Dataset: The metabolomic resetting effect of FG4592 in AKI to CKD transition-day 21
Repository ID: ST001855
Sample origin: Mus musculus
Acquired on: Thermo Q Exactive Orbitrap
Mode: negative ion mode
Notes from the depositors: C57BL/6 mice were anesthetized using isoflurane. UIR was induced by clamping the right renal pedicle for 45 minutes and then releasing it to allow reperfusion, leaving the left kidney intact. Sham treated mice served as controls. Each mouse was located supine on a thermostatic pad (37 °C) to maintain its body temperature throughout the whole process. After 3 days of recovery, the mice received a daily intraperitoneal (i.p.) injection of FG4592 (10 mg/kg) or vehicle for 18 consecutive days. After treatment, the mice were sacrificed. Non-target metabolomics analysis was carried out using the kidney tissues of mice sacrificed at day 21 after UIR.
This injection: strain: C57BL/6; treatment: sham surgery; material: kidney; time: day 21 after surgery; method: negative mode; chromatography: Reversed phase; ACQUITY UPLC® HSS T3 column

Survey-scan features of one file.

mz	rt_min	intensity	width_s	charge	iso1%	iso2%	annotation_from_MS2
128.034	1.91	3.9e6	29	-	-	-	C5H6NO3-
134.893	1.93	1.3e6	11	-	-	-
187.108	1.93	1.2e6	6	1	9	-
116.927	1.96	6.9e5	12	-	-	-
201.135	1.99	1.7e6	8	1	7	-	C8H17N4O2-
242.997	2.00	8.3e5	4	1	9	-	C9H7O6S-
134.893	2.01	1.5e6	8	-	-	-
89.023	2.02	5.2e6	13	-	-	-
283.069	2.02	1.9e6	3	1	11	-
135.030	2.07	1.7e8	4	1	6	-
151.025	2.07	9.2e7	4	1	6	-
218.103	2.07	8.9e7	4	-	-	-	C9H16NO5-
111.019	2.07	2.6e7	6	1	4	-
180.066	2.07	2.3e7	4	1	9	-
148.043	2.07	2.1e7	4	1	6	4
188.092	2.07	2.6e6	5	1	13	-	C8H14NO4-
136.027	2.07	2.5e6	5	-	-	-
248.114	2.07	2.2e6	5	-	-	-	C10H18NO6-
380.063	2.07	2.0e6	4	-	-	-	C16H14NO10-
280.086	2.07	1.7e6	4	-	-	-
261.146	2.07	1.4e6	5	-	-	-
278.125	2.07	1.2e6	5	-	-	-	C11H20NO7-
217.108	2.07	1.2e6	4	-	-	-
187.097	2.07	1.2e6	4	-	-	-
302.136	2.07	1.1e6	4	-	-	-
269.126	2.07	1.1e6	4	-	-	-
146.081	2.07	9.9e5	4	-	-	-
142.050	2.07	9.7e5	6	-	-	-
215.103	2.07	9.5e5	4	-	-	-
245.114	2.07	8.1e5	5	-	-	-
171.065	2.07	7.4e5	5	-	-	-
243.062	2.09	2.3e7	6	1	9	1
289.068	2.09	5.2e6	6	-	-	-
259.130	2.09	1.5e6	6	-	-	-
250.951	2.09	1.0e6	6	-	-	-
201.124	2.09	9.4e5	4	-	-	-	C9H17N2O3-
130.086	2.11	2.7e7	6	1	7	-
279.039	2.11	9.6e6	6	1	9	30
306.058	2.11	1.8e6	6	1	9	-
146.027	2.11	7.9e5	6	-	-	-
176.038	2.14	1.4e6	6	-	-	-	C6H10NO3S-
134.893	2.19	1.4e6	14	-	-	-
101.023	2.19	1.0e6	49	-	-	-	C4H5O3-
158.977	2.21	1.5e6	9	-	-	-
89.023	2.24	4.5e6	7	-	-	-
103.039	2.29	1.7e6	5	-	-	-
134.893	2.33	1.3e6	2	-	-	-
116.070	2.37	7.8e5	1	-	-	-
116.070	2.39	7.9e5	5	-	-	-
103.039	2.40	1.7e6	10	-	-	-
158.977	2.43	2.0e6	14	-	-	-
116.927	2.46	1.4e6	4	-	-	-
116.070	2.48	7.4e5	3	-	-	-
89.023	2.48	4.0e6	4	-	-	-
103.039	2.49	1.6e6	1	-	-	-	C4H7O3-
89.023	2.54	4.0e6	6	-	-	-
130.086	2.54	1.9e6	2	-	-	-
194.905	2.54	4.3e6	49	-	-	-
158.977	2.54	2.4e6	8	-	-	-
116.070	2.54	8.1e5	6	-	-	-
195.905	2.54	7.0e5	47	1	10	-
128.034	2.55	2.0e6	4	-	-	-
116.927	2.55	1.5e6	12	-	-	-
103.039	2.59	1.8e6	7	-	-	-	C4H7O3-
134.893	2.59	9.2e5	3	-	-	-
89.023	2.61	3.8e6	5	-	-	-
130.086	2.67	1.6e6	5	-	-	-
134.894	2.67	8.7e5	4	-	-	-
158.977	2.73	2.4e6	21	1	13	-
128.034	2.74	2.1e6	39	-	-	-	C5H6NO3-
89.023	2.75	3.1e6	3	-	-	-
103.039	2.83	1.8e6	15	-	-	-	C4H7O3-
180.066	2.89	4.3e6	4	-	-	-
116.927	2.89	1.3e6	8	-	-	-
89.023	2.90	3.1e6	2	-	-	-
151.025	2.96	1.6e7	6	1	5	1
89.023	2.98	3.4e6	7	-	-	-
103.039	2.98	1.9e6	14	-	-	-	C4H7O3-
101.023	2.98	9.2e5	9	-	-	-
218.103	2.98	5.8e6	5	1	9	1
158.977	2.98	2.3e6	5	-	-	-
135.030	3.00	2.3e7	5	1	6	1	C5H3N4O-
130.086	3.00	5.0e6	8	1	6	1
89.023	3.05	3.2e6	3	-	-	-
89.023	3.08	3.2e6	9	-	-	-
158.977	3.12	2.2e6	12	-	-	-
101.023	3.15	9.0e5	6	-	-	-
116.927	3.15	1.3e6	23	-	-	-
134.893	3.16	1.0e6	18	-	-	-
103.039	3.20	1.8e6	7	-	-	-
101.023	3.20	9.0e5	4	-	-	-
103.039	3.26	1.8e6	2	-	-	-	C4H7O3-
267.074	3.26	8.0e6	18	1	11	-
134.893	3.26	1.1e6	2	-	-	-
158.977	3.27	2.2e6	14	-	-	-
101.023	3.27	8.8e5	3	-	-	-
103.039	3.30	1.6e6	1	-	-	-	C4H7O3-
101.023	3.31	9.3e5	2	-	-	-
101.023	3.34	8.7e5	2	-	-	-
128.034	3.36	2.1e6	15	-	-	-
89.023	3.38	3.0e6	6	-	-	-
134.893	3.38	8.9e5	2	-	-	-
130.086	3.42	1.5e6	5	-	-	-
89.023	3.44	3.0e6	4	-	-	-
103.039	3.44	1.8e6	21	-	-	-	C4H7O3-
130.086	3.47	1.4e6	9	-	-	-
101.023	3.47	8.6e5	7	-	-	-
174.955	3.47	7.8e5	87	-	-	-
116.927	3.50	1.4e6	13	-	-	-
327.024	3.50	7.0e5	6	1	9	28
243.062	3.50	4.4e6	5	1	10	1
279.039	3.50	3.3e6	5	1	10	32
158.977	3.50	2.0e6	4	-	-	-
289.068	3.50	1.2e6	5	1	10	2
134.893	3.50	9.4e5	8	-	-	-
306.058	3.50	8.5e5	5	1	9	3
128.034	3.52	1.9e6	1	-	-	-
101.023	3.52	8.9e5	32	-	-	-
89.023	3.55	2.8e6	3	-	-	-
282.085	3.55	6.9e5	17	-	-	-
158.977	3.58	2.1e6	3	-	-	-
128.034	3.58	2.0e6	23	-	-	-
89.023	3.63	2.8e6	7	-	-	-
158.977	3.63	2.0e6	15	-	-	-
130.086	3.64	1.3e6	3	-	-	-
116.927	3.66	1.1e6	23	-	-	-
130.086	3.80	1.3e6	9	-	-	-
89.023	3.81	2.7e6	2	-	-	-
89.023	3.82	2.9e6	3	-	-	-
103.039	3.82	1.8e6	4	-	-	-
89.023	3.85	2.6e6	3	-	-	-
158.977	3.86	1.8e6	4	-	-	-
103.039	3.88	1.7e6	3	-	-	-
130.086	3.89	1.2e6	4	-	-	-
103.039	3.91	1.6e6	2	-	-	-
103.039	3.95	1.8e6	10	-	-	-	C4H7O3-
130.086	3.99	1.2e6	2	-	-	-
128.034	4.01	1.9e6	23	-	-	-
130.086	4.03	1.2e6	4	-	-	-
101.023	4.08	8.2e5	5	-	-	-
130.086	4.09	1.2e6	2	-	-	-
101.023	4.10	8.3e5	3	-	-	-
103.039	4.12	1.7e6	2	-	-	-	C4H7O3-
130.086	4.12	1.1e6	2	-	-	-
130.086	4.15	1.2e6	9	-	-	-
103.039	4.16	1.7e6	2	-	-	-
101.023	4.16	7.9e5	2	-	-	-
116.927	4.18	8.7e5	2	-	-	-
89.023	4.19	2.6e6	2	-	-	-
89.023	4.21	2.4e6	2	-	-	-
89.023	4.27	2.6e6	4	-	-	-
103.039	4.27	1.8e6	4	-	-	-
116.927	4.28	9.0e5	7	-	-	-
89.023	4.31	2.3e6	3	-	-	-
128.034	4.34	1.9e6	5	-	-	-
103.039	4.34	1.8e6	1	-	-	-
116.927	4.35	8.5e5	3	-	-	-
89.023	4.36	2.4e6	2	-	-	-
103.039	4.37	1.8e6	5	-	-	-
128.034	4.39	1.7e6	1	-	-	-
128.034	4.40	1.8e6	1	-	-	-
103.039	4.45	1.7e6	2	-	-	-	C4H7O3-
128.034	4.51	1.9e6	15	-	-	-
103.039	4.51	1.8e6	8	-	-	-	C4H7O3-
130.086	4.51	1.0e6	11	-	-	-
116.927	4.51	8.7e5	5	-	-	-
101.023	4.51	8.4e5	16	-	-	-	C4H5O3-
89.023	4.53	2.5e6	5	-	-	-
116.927	4.57	7.8e5	3	-	-	-
116.927	4.61	8.0e5	2	-	-	-
103.039	4.64	1.8e6	3	-	-	-
103.039	4.67	1.9e6	1	-	-	-
158.977	4.67	1.4e6	8	-	-	-
130.086	4.67	1.0e6	8	-	-	-
116.927	4.67	7.9e5	4	-	-	-
103.039	4.70	1.8e6	3	-	-	-
103.039	4.75	1.8e6	4	-	-	-
116.927	4.75	7.9e5	6	-	-	-
89.023	4.75	2.4e6	15	-	-	-
103.039	4.80	1.9e6	2	-	-	-	C4H7O3-
158.977	4.80	1.3e6	8	-	-	-
130.086	4.80	1.0e6	4	-	-	-
116.927	4.80	7.3e5	3	-	-	-
130.086	4.83	1.0e6	3	-	-	-
103.039	4.86	1.9e6	8	-	-	-	C4H7O3-
128.034	4.86	1.9e6	9	-	-	-	C5H6NO3-
89.023	4.87	2.5e6	2	-	-	-
158.977	4.90	1.2e6	5	-	-	-
89.023	4.93	2.1e6	2	-	-	-
89.023	4.96	2.6e6	6	-	-	-
158.081	4.96	9.8e5	15	-	-	-
130.086	4.99	9.8e5	10	-	-	-
158.977	4.99	1.2e6	5	-	-	-
128.034	5.00	1.8e6	5	-	-	-
134.046	5.01	8.3e5	8	-	-	-
134.046	5.04	9.7e5	2	1	6	-
130.086	5.05	9.5e5	2	-	-	-
267.074	5.07	1.6e7	4	1	10	1
130.086	5.10	9.5e5	4	-	-	-
89.023	5.12	2.6e6	8	-	-	-
103.039	5.12	2.1e6	11	-	-	-	C4H7O3-
101.023	5.12	8.9e5	31	-	-	-
103.039	5.15	2.0e6	7	-	-	-	C4H7O3-
282.085	5.17	1.9e6	3	1	11	1
158.081	5.21	1.1e6	11	-	-	-
130.086	5.23	1.1e6	2	-	-	-
174.955	5.24	1.0e6	127	-	-	-
116.906	5.26	3.3e6	14	-	-	-
101.023	5.26	8.3e5	7	-	-	-
283.069	5.27	1.3e6	6	1	11	-
118.903	5.29	3.1e6	14	-	-	-
162.893	5.29	2.5e6	14	1	2	32
160.896	5.29	2.4e6	14	-	-	-
120.900	5.30	1.0e6	14	-	-	-
101.023	5.33	8.3e5	3	-	-	-
128.034	5.35	1.9e6	22	-	-	-	C5H6NO3-
103.039	5.39	2.1e6	19	-	-	-	C4H7O3-
130.086	5.39	1.1e6	12	-	-	-
164.071	5.41	1.9e7	6	1	12	-	C9H10NO2-
89.023	5.41	2.4e6	5	-	-	-
194.905	5.45	9.2e5	31	-	-	-
337.070	5.45	8.1e5	8	1	15	34
165.039	5.45	7.7e5	8	1	6	-
128.034	5.46	2.0e6	5	-	-	-
220.065	5.46	1.2e6	5	1	8	4
158.978	5.46	8.1e5	3	-	-	-
130.086	5.48	1.1e6	3	-	-	-
158.081	5.49	9.9e5	12	1	9	-
283.069	5.50	3.2e6	3	1	11	-
158.977	5.53	9.2e5	3	-	-	-
128.034	5.56	1.9e6	16	-	-	-
174.955	5.67	9.2e5	8	-	-	-
129.054	5.71	7.0e5	10	1	8	2
277.060	5.77	6.8e5	6	1	11	29
111.019	5.78	7.9e5	22	-	-	-
178.050	5.79	1.6e7	6	1	10	-
89.023	5.79	2.5e6	13	-	-	-
128.034	5.79	1.9e6	9	-	-	-
134.060	5.79	7.2e5	5	1	9	-
111.019	5.82	7.8e5	6	-	-	-
312.096	5.83	5.0e6	6	1	12	2
302.067	5.83	1.7e6	5	1	11	33
134.046	5.83	1.3e6	7	1	6	-
296.114	5.84	9.3e5	5	1	17	-	C14H18NO6-
182.045	5.85	2.3e6	6	1	8	-
130.086	5.85	1.1e6	24	-	-	-
646.909	5.92	1.1e6	4	1	20	-	C16H21Cl6O14-
322.950	5.92	1.3e7	5	1	9	94
326.944	5.92	3.8e6	5	1	9	10
648.906	5.92	2.1e6	4	1	18	80
286.974	5.92	8.8e5	5	1	10	63
652.900	5.92	7.6e5	4	1	19	26
128.034	5.93	1.9e6	3	-	-	-	C5H6NO3-
174.955	5.95	8.5e5	6	-	-	-
188.035	6.01	1.2e6	4	1	10	-	C10H6NO3-
610.610	6.02	8.2e5	4	2	49	-
158.978	6.05	7.1e5	10	-	-	-
89.023	6.09	2.5e6	13	-	-	-
174.955	6.09	8.3e5	14	-	-	-
111.019	6.09	8.2e5	23	-	-	-
784.153	6.11	2.8e6	4	1	33	8
188.986	6.16	3.1e6	6	1	6	4
158.978	6.21	6.7e5	22	-	-	-
89.023	6.24	2.2e6	2	-	-	-
111.019	6.28	8.4e5	6	-	-	-
203.082	6.31	1.5e7	4	1	12	-
135.030	6.31	1.4e6	43	-	-	-
165.040	6.31	1.0e6	5	1	5	-	C5H9O6-
202.108	6.33	4.1e6	4	1	10	1
192.066	6.35	4.1e6	5	1	12	-
89.023	6.35	2.3e6	9	-	-	-
174.955	6.37	7.3e5	7	-	-	-
111.019	6.45	8.6e5	7	-	-	-
198.032	6.46	2.9e7	4	1	10	32	C9H9ClNO2-
103.039	6.46	2.4e6	74	-	-	-	C4H7O3-
181.005	6.46	6.7e5	4	1	11	31
89.023	6.52	2.4e6	12	-	-	-
206.082	6.52	1.0e6	5	1	13	-	N-acetylphenylalanine, C11H13NO3 [M-H]-
172.991	6.58	2.3e6	6	1	6	5
455.099	6.60	7.6e5	5	1	19	-	flavin mononucleotide, C17H21N4O9P [M-H]-
404.194	6.64	1.1e6	3	1	22	4	C18H30NO9-
89.023	6.66	2.3e6	11	-	-	-
135.030	6.79	1.3e6	9	-	-	-	C5H3N4O-
236.093	6.83	1.5e6	4	1	12	-	C12H14NO4-
404.194	6.85	1.6e6	3	1	20	3
351.965	6.85	8.3e5	4	1	12	14
232.918	6.86	1.0e6	6	1	7	99
172.097	6.87	1.0e6	4	1	10	-
231.078	6.89	1.2e6	4	1	12	-
103.039	6.99	2.0e6	12	-	-	-	C4H7O3-
103.039	7.01	2.1e6	2	-	-	-
135.030	7.01	1.4e6	12	-	-	-
103.039	7.06	2.0e6	10	-	-	-	C4H7O3-
212.002	7.08	2.5e6	5	1	8	4
135.030	7.09	1.3e6	18	-	-	-
215.002	7.16	6.8e5	5	1	9	4
103.039	7.28	2.0e6	7	-	-	-
240.044	7.28	1.3e6	4	1	11	31	C11H11ClNO3-
89.023	7.35	2.1e6	3	-	-	-
103.039	7.40	2.0e6	7	-	-	-
342.089	7.40	9.7e5	4	1	13	4
135.030	7.50	1.4e6	39	-	-	-
242.908	7.50	7.1e5	4	-	-	-
199.996	7.50	6.9e5	4	2	18	-
204.066	7.53	9.0e6	5	1	11	-
421.138	7.59	1.2e6	3	1	20	3	C18H21N4O8-
411.109	7.59	7.2e5	3	1	20	31
89.023	7.61	2.3e6	16	-	-	-
172.040	7.66	8.1e5	3	1	9	-
346.945	7.88	5.2e6	4	1	9	46
354.977	7.88	4.8e6	4	1	10	96
344.948	7.88	4.1e6	4	1	9	-
103.039	7.88	2.1e6	35	-	-	-	C4H7O3-
358.971	7.88	1.5e6	4	1	9	11
371.967	7.88	1.3e6	4	1	9	90
89.023	7.93	2.2e6	2	-	-	-
111.019	7.93	1.1e6	93	-	-	-
149.993	8.02	1.7e6	10	-	-	-
226.874	8.05	8.7e5	5	1	3	98
103.039	8.06	2.1e6	3	-	-	-
135.030	8.12	1.4e6	57	-	-	-
111.019	8.12	1.1e6	13	-	-	-
198.113	8.17	9.0e5	8	1	11	-
89.023	8.19	2.3e6	30	-	-	-
111.019	8.35	1.2e6	2	-	-	-
121.028	8.41	1.1e6	4	1	7	-
333.008	8.54	8.2e5	4	1	18	5
149.993	8.57	3.1e6	37	-	-	-
111.019	8.58	1.1e6	19	-	-	-
149.993	8.67	2.8e6	3	-	-	-
149.993	8.73	3.0e6	3	-	-	-
89.023	8.75	2.2e6	8	-	-	-
111.019	8.77	1.2e6	9	-	-	-
89.023	8.82	2.1e6	8	-	-	-
341.074	8.85	1.4e6	5	1	13	33
305.098	8.85	1.1e6	5	1	13	-
368.093	8.85	1.1e6	4	1	12	-
351.103	8.86	9.6e5	5	1	14	-
111.019	8.91	1.2e6	8	-	-	-
149.993	9.00	2.8e6	5	-	-	-
321.045	9.13	3.9e6	5	1	16	4	C15H13O6S-
89.023	9.13	2.0e6	4	-	-	-
135.030	9.20	1.3e6	27	-	-	-
111.019	9.20	1.2e6	28	-	-	-
149.993	9.20	3.0e6	14	-	-	-
109.003	9.35	7.2e5	42	-	-	-
164.071	9.35	7.1e5	110	-	-	-	C9H10NO2-
149.993	9.36	2.9e6	6	-	-	-
89.023	9.41	1.9e6	9	-	-	-
141.923	9.45	7.7e5	13	-	-	-
149.993	9.47	3.1e6	10	-	-	-
111.019	9.52	1.3e6	8	-	-	-
226.994	9.55	1.1e6	5	1	8	-
135.030	9.57	1.4e6	48	-	-	-	C5H3N4O-
164.071	9.57	7.4e5	12	-	-	-	C9H10NO2-
136.890	9.57	7.2e5	21	-	-	-
241.073	9.59	1.0e6	3	1	12	-
89.023	9.60	1.9e6	4	-	-	-
141.923	9.63	9.0e5	13	-	-	-
109.003	9.63	7.3e5	11	-	-	-
164.071	9.72	7.8e5	11	-	-	-	C9H10NO2-
149.993	9.73	2.9e6	5	-	-	-
89.023	9.73	1.9e6	5	-	-	-
136.890	9.73	7.7e5	4	-	-	-
606.246	9.76	7.7e5	4	2	56	-
149.993	9.77	3.1e6	7	-	-	-
109.003	9.77	7.3e5	8	-	-	-
109.003	9.84	7.6e5	5	-	-	-
164.071	9.86	7.4e5	6	-	-	-
144.044	9.86	1.4e6	4	-	-	-
89.023	9.87	1.8e6	16	-	-	-
383.212	9.91	2.6e6	4	1	19	4
141.923	9.95	9.9e5	16	-	-	-
149.993	9.97	3.1e6	8	-	-	-
141.923	10.01	9.7e5	3	-	-	-
109.003	10.01	8.2e5	11	-	-	-
136.890	10.04	8.9e5	18	-	-	-
111.019	10.06	1.4e6	33	-	-	-
136.890	10.08	1.1e6	2	-	-	-
141.923	10.08	1.2e6	3	-	-	-
109.003	10.08	9.3e5	7	-	-	-
141.923	10.18	1.1e6	7	-	-	-
111.019	10.20	1.4e6	11	-	-	-
136.890	10.20	9.8e5	6	-	-	-
164.071	10.20	9.0e5	31	-	-	-	C9H10NO2-
109.003	10.23	8.7e5	8	-	-	-
136.890	10.24	1.0e6	14	-	-	-
138.018	10.26	1.2e6	5	1	7	-
333.051	10.28	1.6e6	8	1	15	10
323.022	10.30	3.5e6	5	-	-	-
350.041	10.30	1.9e6	7	1	16	9
287.045	10.30	1.8e6	7	-	-	-
325.019	10.30	1.4e6	5	1	12	9
599.256	10.31	7.6e6	5	2	64	-
622.259	10.31	1.2e6	5	2	59	-
141.923	10.34	1.1e6	8	-	-	-
253.051	10.39	1.5e6	4	1	15	2
149.993	10.41	3.6e6	23	-	-	-
164.071	10.43	8.9e5	3	-	-	-
149.993	10.47	3.8e6	2	-	-	-
